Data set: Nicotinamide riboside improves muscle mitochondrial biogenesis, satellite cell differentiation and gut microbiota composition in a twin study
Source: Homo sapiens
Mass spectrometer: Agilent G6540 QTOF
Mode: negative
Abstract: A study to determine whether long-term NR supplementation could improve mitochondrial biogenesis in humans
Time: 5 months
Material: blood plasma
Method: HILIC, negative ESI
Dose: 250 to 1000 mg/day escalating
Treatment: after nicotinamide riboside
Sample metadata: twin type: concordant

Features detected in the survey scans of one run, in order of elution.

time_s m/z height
5 417.000 1.1e3
5 352.993 1.0e3
6 306.999 1.1e3
7 595.008 1.0e3
7 793.008 9.8e2
7 348.998 8.7e2
7 771.012 8.5e2
8 362.987 8.8e2
8 579.000 1.1e3
8 606.999 1.0e3
8 488.992 9.8e2
8 907.008 8.5e2
10 460.991 1.2e3
10 704.996 9.2e2
10 560.994 8.9e2
10 380.993 1.1e3
10 718.992 8.8e2
10 527.002 8.7e2
11 791.011 8.6e2
11 430.996 1.2e3
11 288.994 9.2e2
12 118.993 1.0e3
12 671.000 9.6e2
12 825.004 8.8e2
12 292.990 8.7e2
12 1071.015 8.3e2
13 506.991 1.2e3
13 536.996 1.1e3
13 773.006 1.0e3
13 775.005 9.7e2
13 765.006 8.8e2
13 559.002 1.0e3
13 380.998 9.6e2
14 562.989 1.2e3
14 574.996 1.1e3
14 580.988 1.1e3
14 791.003 9.8e2
14 290.997 9.0e2
14 847.005 8.7e2
15 436.992 1.2e3
15 384.992 1.2e3
15 360.996 1.1e3
15 722.998 9.7e2
15 304.991 9.3e2
15 298.996 9.0e2
15 622.992 8.9e2
15 807.010 8.2e2
15 851.004 9.3e2
15 804.998 9.3e2
15 246.997 8.4e2
16 513.004 1.1e3
16 855.002 8.7e2
16 895.010 8.6e2
16 616.993 1.1e3
16 710.998 1.0e3
16 753.007 1.0e3
16 691.006 1.0e3
16 113.989 9.7e2
16 316.994 9.5e2
16 380.994 9.0e2
17 416.995 1.1e3
18 556.989 9.4e2
18 364.997 9.2e2
18 951.011 8.2e2
18 837.005 8.1e2
18 256.986 1.2e3
18 302.992 1.2e3
18 609.002 1.1e3
18 412.992 1.0e3
18 292.986 9.7e2
18 763.007 9.3e2
19 405.000 1.2e3
19 601.000 1.0e3
19 592.994 1.0e3
19 310.994 8.8e2
19 298.992 8.5e2
19 923.005 8.2e2
19 266.990 8.1e2
20 268.991 1.2e3
20 412.999 1.2e3
20 370.993 1.1e3
20 312.989 1.0e3
20 474.998 1.0e3
20 757.009 9.2e2
20 813.002 8.6e2
21 591.000 1.1e3
21 650.998 1.0e3
21 672.993 9.9e2
21 905.001 9.8e2
21 839.009 9.8e2
21 583.004 9.5e2
21 518.993 1.2e3
21 368.987 1.2e3
21 581.000 1.2e3
21 342.992 1.1e3
21 278.989 1.1e3
21 354.989 1.1e3
21 644.994 8.7e2
21 238.995 8.4e2
22 713.005 1.1e3
